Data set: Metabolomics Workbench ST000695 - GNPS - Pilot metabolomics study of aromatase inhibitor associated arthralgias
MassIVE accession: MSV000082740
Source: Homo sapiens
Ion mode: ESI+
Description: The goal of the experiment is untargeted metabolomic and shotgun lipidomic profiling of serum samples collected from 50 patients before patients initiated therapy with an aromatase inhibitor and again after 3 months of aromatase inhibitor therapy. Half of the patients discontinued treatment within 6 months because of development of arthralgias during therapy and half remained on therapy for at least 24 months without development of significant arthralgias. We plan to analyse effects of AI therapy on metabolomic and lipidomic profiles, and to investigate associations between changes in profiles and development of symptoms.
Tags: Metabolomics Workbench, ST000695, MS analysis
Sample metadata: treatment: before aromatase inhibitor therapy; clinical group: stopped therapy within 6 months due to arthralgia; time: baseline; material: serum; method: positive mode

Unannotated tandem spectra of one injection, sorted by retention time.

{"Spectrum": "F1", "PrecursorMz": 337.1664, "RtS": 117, "mz_array": [89.0604,90.0621,98.9742,122.9750,124.9887,136.9911,151.0961,152.1008,153.0195,156.9779,165.0197,167.0323,170.9936,181.0530,182.9941,185.0108,199.0262,211.0236,225.0423,226.0485,239.0614,253.0798,279.0992,319.1924,320.2969,333.1366,335.1585,337.1669], "intensity_array": [59,34,39,36,42,53,166,90,62,69,44,37,198,39,105,116,69,37,85,49,77,69,36,141,185,59,85,999]}

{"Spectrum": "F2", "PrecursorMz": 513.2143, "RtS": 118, "mz_array": [116.9654,148.8894,184.0741,185.0717,195.0384,232.9800,250.9801,319.1944,393.1701,393.1933,457.1491,478.3914,494.3453,495.3421,496.3939,513.2160], "intensity_array": [21,17,26,19,66,48,61,36,11,11,999,37,16,24,36,708]}

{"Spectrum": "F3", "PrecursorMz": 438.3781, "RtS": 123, "mz_array": [59.0640,71.0852,84.0841,89.0617,127.1109,133.0872,143.1089,149.0220,177.1111,195.0377,239.1463,266.2849,276.9349,279.1588,284.2932,319.1935,320.1985,337.2150,364.2640,378.2277,378.2447,395.2623,403.2514,403.3192,420.2863,421.1750,421.2710,421.3535], "intensity_array": [87,32,35,106,29,211,31,125,117,196,999,872,42,43,661,444,133,78,81,91,58,101,141,201,431,39,35,598]}

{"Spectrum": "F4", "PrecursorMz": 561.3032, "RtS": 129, "mz_array": [59.0620,89.0565,104.1078,195.0366,263.1363,308.8797,423.0722,440.9763,501.0563,501.0893,502.2417,505.1272,544.2985,561.3068], "intensity_array": [111,6,16,13,8,11,10,10,7,28,18,7,30,999]}

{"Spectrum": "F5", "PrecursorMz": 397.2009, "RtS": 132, "mz_array": [55.0567,59.0630,83.0509,101.0599,107.0804,119.0867,122.0284,133.0622,135.0810,149.0213,150.0234,156.0921,175.0145,196.1269,216.9689,256.9675,263.1199,277.0175,287.1439,315.1556,315.1717,335.2905,337.0929,352.3229,356.1862,380.2412,380.3444,397.2057], "intensity_array": [28,22,26,38,29,999,21,88,50,23,52,47,38,33,28,266,46,63,64,32,84,17,70,240,36,19,74,951]}

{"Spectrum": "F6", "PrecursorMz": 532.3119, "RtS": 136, "mz_array": [91.0551,104.1070,117.0702,119.0857,120.0892,133.0651,134.0670,235.1494,236.1522,238.1640,243.0994,244.1038,261.1082,263.1296,264.1314,281.0612,307.1198,308.1241,327.2878,397.2005,398.2031,411.1776,412.1826,473.2627,487.2392], "intensity_array": [40,34,29,999,423,198,70,41,41,21,28,15,23,52,55,19,19,45,24,42,144,59,116,266,30]}

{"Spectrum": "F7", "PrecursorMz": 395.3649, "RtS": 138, "mz_array": [89.0607,90.0632,133.0862,134.0899,151.0955,155.0363,156.9805,158.9951,167.0414,170.9948,173.0109,177.1120,178.1158,181.0572,185.0131,187.0285,195.0737,195.1231,196.1262,199.0277,201.0443,213.0410,313.1680,331.1771,354.1936,372.2068,378.2465,378.3295], "intensity_array": [206,43,232,70,47,23,85,54,24,98,60,57,27,27,44,25,29,999,553,35,44,25,583,83,233,48,23,923]}

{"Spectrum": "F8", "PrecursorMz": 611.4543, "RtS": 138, "mz_array": [279.2321,280.2345,295.1937,313.2043,331.2124,355.2180,373.2256,417.1623,489.2071,490.2295,491.2325,551.4331,558.4543,569.4413,576.4646,594.4849,611.4509], "intensity_array": [17,18,999,254,31,69,20,11,12,14,27,788,23,92,57,45,136]}

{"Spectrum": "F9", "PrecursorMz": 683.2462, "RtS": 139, "mz_array": [116.9657,134.9819,153.1484,195.0365,196.1167,232.9786,295.1969,296.1938,324.9056,427.0102,445.0134,445.0267,489.3698,623.3363,623.3641,623.4557,683.2473], "intensity_array": [62,7,13,458,9,24,16,11,111,458,65,105,28,22,8,8,999]}

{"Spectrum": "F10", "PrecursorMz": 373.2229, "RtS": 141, "mz_array": [59.0611,81.0683,83.0910,95.0886,114.9872,122.1003,126.9846,133.0996,158.9707,164.1540,172.9900,187.0054,245.2231,246.2283,257.0871,263.2367,264.2404,295.1945,302.2971,313.2036,315.1620,332.1869,333.1721,338.2740,350.1997,356.1155,356.2870,373.2234], "intensity_array": [26,60,31,34,37,63,32,26,58,44,90,70,72,180,37,56,322,308,40,30,458,434,63,155,107,151,173,999]}

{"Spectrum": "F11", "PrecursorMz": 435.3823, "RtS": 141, "mz_array": [59.0630,80.9450,183.0473,229.0038,264.2268,295.1938,299.1949,339.2313,382.3189,417.3344,418.2263,435.3777], "intensity_array": [656,278,70,312,251,177,267,190,101,999,105,107]}

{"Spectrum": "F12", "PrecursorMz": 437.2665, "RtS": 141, "mz_array": [59.0650,111.1173,195.0448,256.9694,295.1970,313.2091,314.1715,336.2149,355.2166,355.2858,373.2311,377.1985,395.1945,395.2174,396.2189,420.2419,420.2968], "intensity_array": [133,26,23,168,315,43,43,75,107,46,47,999,105,310,97,117,67]}

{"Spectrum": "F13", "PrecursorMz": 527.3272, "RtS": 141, "mz_array": [90.0620,116.9702,133.0873,152.9921,177.1148,184.0740,185.0774,186.0787,186.0984,187.0777,195.0364,327.1981,328.1978,328.2087,429.0844,457.1773,486.1536,510.1890,510.3900,510.4173], "intensity_array": [12,137,35,30,16,158,137,58,25,25,999,22,22,66,76,39,128,117,28,41]}

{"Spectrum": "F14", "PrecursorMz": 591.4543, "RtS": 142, "mz_array": [59.0629,60.0628,289.1508,314.9737,335.2116,339.2253,339.2500,355.2661,355.2818,402.3482,412.1785,453.2943,471.1428,505.2759,513.3148,520.4130,531.3135,531.3470,533.3484,533.3746,555.4294,556.4171,556.4603,573.4371,574.4468,574.4722,589.4092,591.4578], "intensity_array": [115,7,35,6,6,14,85,6,30,7,10,14,58,15,26,11,25,17,72,23,12,20,30,16,34,20,12,999]}

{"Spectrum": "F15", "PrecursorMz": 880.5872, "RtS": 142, "mz_array": [119.0862,151.0948,235.1495,263.1318,307.1188,333.3011,349.1863,350.3237,397.1907,397.2124,411.1791,531.2686,548.2949,820.4855,820.5442,820.5760,880.5921], "intensity_array": [41,23,13,19,56,115,11,143,71,29,35,999,295,25,17,58,147]}

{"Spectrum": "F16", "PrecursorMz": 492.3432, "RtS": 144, "mz_array": [86.0974,124.9995,163.0155,181.0277,195.0461,251.0480,251.2008,297.2833,307.1116,315.0613,353.1838,363.1717,419.2329,429.3719,433.2680,433.2936,439.3376,439.3578,451.0857,451.1032,457.3663,469.0874,475.2938,475.3229,475.3338,475.3796,490.7705,492.3443], "intensity_array": [22,26,21,18,8,48,10,8,46,11,8,133,91,9,41,19,7,21,32,7,11,13,107,13,7,41,8,999]}

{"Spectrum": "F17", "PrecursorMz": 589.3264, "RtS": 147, "mz_array": [59.0628,119.0839,531.2669,548.1558,587.4337,589.3240], "intensity_array": [155,7,13,5,10,999]}

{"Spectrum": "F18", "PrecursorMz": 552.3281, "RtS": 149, "mz_array": [104.1068,119.0838,120.0916,124.9979,135.0708,184.0725,195.0344,239.9933,282.0043,296.0195,341.1765,358.2868,414.2091,442.9924,496.3312,506.3404,506.3673,511.1956,524.3508,524.3702,534.4558,535.1873,535.2170,535.2724,535.2998,535.4103,535.4465,552.3349], "intensity_array": [25,78,92,27,67,310,180,38,41,49,53,93,50,34,246,55,92,226,33,112,38,113,407,147,336,113,57,999]}

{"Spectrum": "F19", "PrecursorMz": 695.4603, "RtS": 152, "mz_array": [86.0975,104.1079,125.0021,184.0730,203.0041,217.0269,218.0156,341.3005,412.0602,413.0436,506.3528,524.3757,524.7895,543.3284,546.3295,554.3337,554.3766,554.8331,562.3116,580.5004,580.5395,598.4888,605.1982,635.4058,635.4371,660.4567,678.4461,695.4581], "intensity_array": [23,124,33,123,32,37,37,46,30,76,45,60,46,46,23,999,35,105,112,36,165,37,46,38,169,26,78,771]}

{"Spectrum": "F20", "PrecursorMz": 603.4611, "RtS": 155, "mz_array": [195.0344,262.0547,320.2052,321.2098,325.8170,339.2199,395.1815,483.1740,543.2037,568.3555,586.3980,603.4653], "intensity_array": [11,13,10,999,10,218,19,11,13,10,17,894]}

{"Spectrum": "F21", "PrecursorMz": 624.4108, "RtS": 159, "mz_array": [59.0636,109.1036,184.0755,241.1504,259.0186,285.2554,431.3454,503.2188,504.2476,504.3060,506.2970,520.2726,524.3764,525.3787,539.4433,562.3163,564.2486,564.2785,564.3348,571.4683,580.3284,589.4666,606.4187,607.2444,607.3679,607.4622,607.4998,624.4101], "intensity_array": [139,20,16,29,17,24,49,21,32,32,85,95,22,44,44,332,28,56,45,45,23,104,70,23,35,94,70,999]}

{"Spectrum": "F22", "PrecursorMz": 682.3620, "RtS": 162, "mz_array": [337.0209,393.0880,469.1190,525.1769,581.2413,637.3030,682.3604], "intensity_array": [7,9,5,29,118,225,999]}

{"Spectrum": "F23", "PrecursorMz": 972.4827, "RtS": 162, "mz_array": [525.1800,581.2410,637.3039,638.3072,654.3305,972.4804], "intensity_array": [22,157,999,40,257,152]}

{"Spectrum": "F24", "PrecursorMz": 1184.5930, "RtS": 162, "mz_array": [119.0862,263.1284,307.1166,397.2010,411.1810,531.2739,548.2987,581.2435,637.3051,654.3340,1184.5966], "intensity_array": [24,13,16,46,22,999,111,10,53,15,323]}

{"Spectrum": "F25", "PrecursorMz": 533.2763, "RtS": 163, "mz_array": [119.0847,120.0891,121.0912,133.0634,134.0690,195.0323,237.1604,399.1900,413.1854,516.3881,533.2774], "intensity_array": [303,217,23,58,32,38,42,14,56,31,999]}

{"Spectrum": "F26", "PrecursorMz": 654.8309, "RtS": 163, "mz_array": [337.0228,393.0855,469.1170,525.1787,526.1821,581.2399,582.2448,637.3012,638.3075], "intensity_array": [87,88,48,240,51,712,226,999,593]}

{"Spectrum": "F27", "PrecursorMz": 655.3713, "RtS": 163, "mz_array": [337.0226,338.0257,393.0840,394.0883,469.1150,470.1189,525.1783,526.1820,581.2404,582.2419,636.2532,637.3030,638.3038,639.3129], "intensity_array": [31,17,34,29,14,20,63,128,146,379,18,86,999,23]}

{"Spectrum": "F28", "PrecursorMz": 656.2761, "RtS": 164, "mz_array": [394.0869,395.0900,526.1794,527.1835,581.2388,582.2439,583.2462,637.2988,638.3051,639.3081], "intensity_array": [13,12,46,74,15,120,351,19,82,999]}

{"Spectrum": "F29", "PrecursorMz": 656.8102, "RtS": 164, "mz_array": [337.0232,338.0247,339.0293,393.0807,394.0868,395.0877,470.1225,471.1201,525.1810,526.1816,527.1817,581.2416,582.2432,583.2465,584.2488,637.3013,638.3005,639.3097,640.3096,654.3253,656.8059], "intensity_array": [21,17,14,18,17,19,10,13,25,42,110,104,102,411,34,259,28,999,94,24,51]}

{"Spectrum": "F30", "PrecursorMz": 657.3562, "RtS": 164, "mz_array": [525.1759,526.1797,527.1848,528.1858,581.2391,582.2410,583.2448,584.2489,637.3028,638.3043,639.3111,640.3121,654.3207,655.3306], "intensity_array": [13,18,34,55,52,42,107,309,131,99,51,999,19,19]}

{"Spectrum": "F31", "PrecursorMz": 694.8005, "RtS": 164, "mz_array": [59.0630,393.0665,525.2017,579.5259,579.5539,581.2409,581.2616,584.2453,634.4308,637.2522,637.3052,656.2860,665.2864,677.3828,677.4581,686.2663,686.2976,694.8041], "intensity_array": [663,53,61,220,53,367,64,299,200,67,999,325,160,69,92,56,470,855]}

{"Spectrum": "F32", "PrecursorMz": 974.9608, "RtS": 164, "mz_array": [525.1750,526.1805,581.2414,582.2396,583.2335,637.3024,638.3065,639.3075,640.3137,641.3170,654.3303,655.3286,655.3574,656.3274,656.3506,657.3407,659.2857,660.2845,677.3016,966.4373,974.9554], "intensity_array": [24,11,160,36,15,999,245,155,96,32,145,47,12,23,14,19,683,23,13,36,545]}

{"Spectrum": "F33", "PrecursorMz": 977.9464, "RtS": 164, "mz_array": [637.3115,638.3135,659.2828,659.7833,660.2881,662.3000,695.3206,696.3545,696.3909,974.8220,977.9319], "intensity_array": [35,45,999,68,425,14,19,37,14,11,932]}

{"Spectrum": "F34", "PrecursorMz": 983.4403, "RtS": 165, "mz_array": [525.1750,526.1838,581.2449,582.2286,582.2473,637.3028,638.3076,639.3167,654.3290,655.3287,659.2925,675.2537,676.2623,677.2562,966.4655,983.4435], "intensity_array": [33,25,142,15,74,969,395,12,231,113,34,999,412,19,15,606]}

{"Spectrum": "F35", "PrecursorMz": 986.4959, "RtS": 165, "mz_array": [525.1794,581.2404,637.3008,638.2962,638.3213,639.3285,654.3311,659.2877,660.3021,675.2531,676.2685,677.2625,682.3604,683.3461,683.3605,683.3729,986.4926], "intensity_array": [28,150,999,45,12,15,224,48,13,66,22,17,923,24,10,21,257]}

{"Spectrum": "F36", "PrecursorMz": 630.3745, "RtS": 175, "mz_array": [55.0581,83.0862,100.1123,119.0840,129.0562,133.0629,235.1468,263.1267,295.1184,307.1162,355.0739,395.1787,397.1993,411.1785,411.1967,531.2728,532.3820,594.4557,613.3923,630.3773], "intensity_array": [6,10,191,123,6,21,11,42,10,18,6,12,103,30,6,587,15,7,7,999]}

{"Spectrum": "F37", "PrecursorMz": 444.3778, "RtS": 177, "mz_array": [57.0725,59.0630,83.0890,159.1196,165.0998,172.9473,279.2285,281.2451,297.2513,299.1620,299.2541,315.1744,317.2674,339.0054,347.3115,358.0238,391.3504,399.2520,409.2256,409.3284,409.3670,426.3708,427.2364,427.2910,427.3174,427.3464,427.3778,444.3779], "intensity_array": [25,530,33,36,28,24,24,97,56,63,25,83,58,27,135,27,29,231,29,29,51,105,22,120,165,30,105,999]}

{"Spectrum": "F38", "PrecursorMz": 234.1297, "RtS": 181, "mz_array": [55.0561,83.0508,89.0604,99.0459,101.0590,111.0444,113.0616,127.0737,137.0623,151.8611,155.0691,173.0804,199.0965,217.1067,220.9005], "intensity_array": [28,43,10,12,35,130,28,26,14,16,257,294,51,999,12]}

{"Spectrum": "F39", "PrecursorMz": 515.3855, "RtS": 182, "mz_array": [59.0619,100.1136,101.1133,195.0340,237.0742,321.2052,339.2095,395.2495,462.4030,480.4217,498.4287,515.3809], "intensity_array": [131,96,29,81,30,294,53,134,83,21,43,999]}

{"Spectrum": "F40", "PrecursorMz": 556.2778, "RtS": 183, "mz_array": [107.0486,131.0855,144.0533,159.0804,175.0147,207.0364,223.0629,224.0650,225.0608,231.0753,253.1227,267.0007,267.9994,268.9973,281.0494,283.0535,355.0692,356.0717,357.0679,371.1004,371.2421,372.0969,373.0995,483.1890,483.2061,539.1508,539.2534,556.2755], "intensity_array": [33,25,13,189,35,15,30,25,22,51,36,18,15,27,18,43,47,20,103,52,12,27,183,60,19,17,999,108]}

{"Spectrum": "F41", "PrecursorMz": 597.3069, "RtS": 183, "mz_array": [59.0629,195.0387,280.2261,281.2410,281.2531,299.2608,317.2693,455.1449,455.1675,526.4656,537.2760,543.4761,544.4663,544.4863,561.4867,562.4857,579.4989,580.4625,580.5059,595.3928,595.5546,597.3073], "intensity_array": [102,6,7,43,12,12,17,32,7,20,17,13,34,10,9,154,62,5,46,5,11,999]}

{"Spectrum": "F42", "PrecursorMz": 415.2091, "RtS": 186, "mz_array": [89.0625,119.0855,232.9836,276.2591,295.1937,303.0803,397.3252,415.2048], "intensity_array": [25,571,60,44,90,46,105,999]}

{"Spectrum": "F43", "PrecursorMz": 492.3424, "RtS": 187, "mz_array": [59.0608,86.0989,125.0025,137.0054,163.0174,181.0219,251.0465,307.1040,363.1752,419.2323,433.2672,436.2273,457.3361,475.2945,490.7932,492.3427], "intensity_array": [13,11,10,9,10,10,68,57,92,104,56,12,16,197,13,999]}

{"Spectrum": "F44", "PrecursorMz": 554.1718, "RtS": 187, "mz_array": [73.0457,201.1206,207.0348,223.0638,225.0462,266.9975,268.9737,281.0501,297.0707,297.0893,299.0597,341.0184,355.0715,359.0285,371.1006,420.1701,420.1993,429.0966,519.1418,537.1439,552.5029,554.1713], "intensity_array": [46,13,66,204,14,252,60,202,40,24,52,51,713,17,999,46,89,28,84,53,22,198]}

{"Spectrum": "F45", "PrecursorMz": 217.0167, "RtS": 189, "mz_array": [54.9894,55.0606,57.9433,67.0632,83.0499,89.0611,98.0617,98.9781,99.0480,111.0437,113.0631,115.9666,129.9841,133.9762,143.0833,155.0686,157.0155,157.9799,173.0809,175.9810,175.9933,199.0972,199.1081,217.0190], "intensity_array": [30,74,23,24,127,38,20,127,20,158,21,75,11,35,24,243,112,13,134,103,79,42,21,999]}

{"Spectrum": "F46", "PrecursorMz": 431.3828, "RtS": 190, "mz_array": [59.0668,67.0580,83.0858,93.0785,95.0871,107.0842,116.9705,128.1091,131.0773,135.1169,144.1056,163.1495,165.0908,173.1297,175.1484,191.1439,192.1491,195.0351,209.1494,209.1742,209.1875,227.1887,228.2014,237.0832,244.1901,311.2902,312.2992,431.3819], "intensity_array": [21,14,24,17,17,14,159,20,15,17,16,22,57,23,80,36,18,381,45,13,19,53,53,519,170,31,143,999]}

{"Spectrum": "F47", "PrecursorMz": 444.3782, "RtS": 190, "mz_array": [59.0629,59.9893,133.0686,199.0731,310.2092,311.2981,315.1705,324.2325,341.2275,342.2454,363.3753,364.3526,381.3722,384.2244,399.2401,399.2576,409.3586,409.3801,427.3019,427.3708,444.3766], "intensity_array": [589,9,17,27,24,67,20,70,7,34,13,13,47,18,9,21,14,9,86,38,999]}

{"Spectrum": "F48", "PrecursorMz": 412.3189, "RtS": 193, "mz_array": [59.0533,87.0455,89.0603,100.1134,107.0705,117.0928,149.0271,150.0290,175.1348,195.0359,203.1281,217.0174,218.0207,232.9832,274.9362,275.2595,293.0045,310.9789,351.3119,352.0483,352.3082,367.2696,377.3170,377.3465,395.2384,395.2643,395.3224,395.3509], "intensity_array": [71,101,48,73,173,78,40,49,60,100,56,429,475,130,117,999,92,122,37,55,272,77,47,38,90,616,44,44]}

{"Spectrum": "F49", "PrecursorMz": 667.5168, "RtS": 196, "mz_array": [309.2091,323.2253,327.2211,341.2053,341.2352,383.2480,607.4930,625.5187,626.1009,650.2895,667.5144], "intensity_array": [224,576,60,9,185,99,461,23,36,7,999]}

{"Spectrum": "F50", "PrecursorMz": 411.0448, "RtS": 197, "mz_array": [115.0749,149.0240,195.0370,217.0179,329.2423,351.3074,394.2408,411.0467], "intensity_array": [11,31,37,999,19,319,20,211]}

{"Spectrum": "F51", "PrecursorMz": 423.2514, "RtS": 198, "mz_array": [124.9888,153.0213,156.9759,156.9861,158.9961,170.9958,173.0104,181.0552,185.0129,187.0236,195.0316,199.0243,209.0812,215.0564,223.1042,227.0582,229.0706,243.0826,257.1006,271.1237,285.1354,341.1972,359.2050,359.2366,382.2198,400.2335,406.3633,423.2459], "intensity_array": [35,65,34,38,143,175,150,41,81,77,28,37,86,26,26,53,27,31,53,58,30,999,205,63,389,155,67,174]}
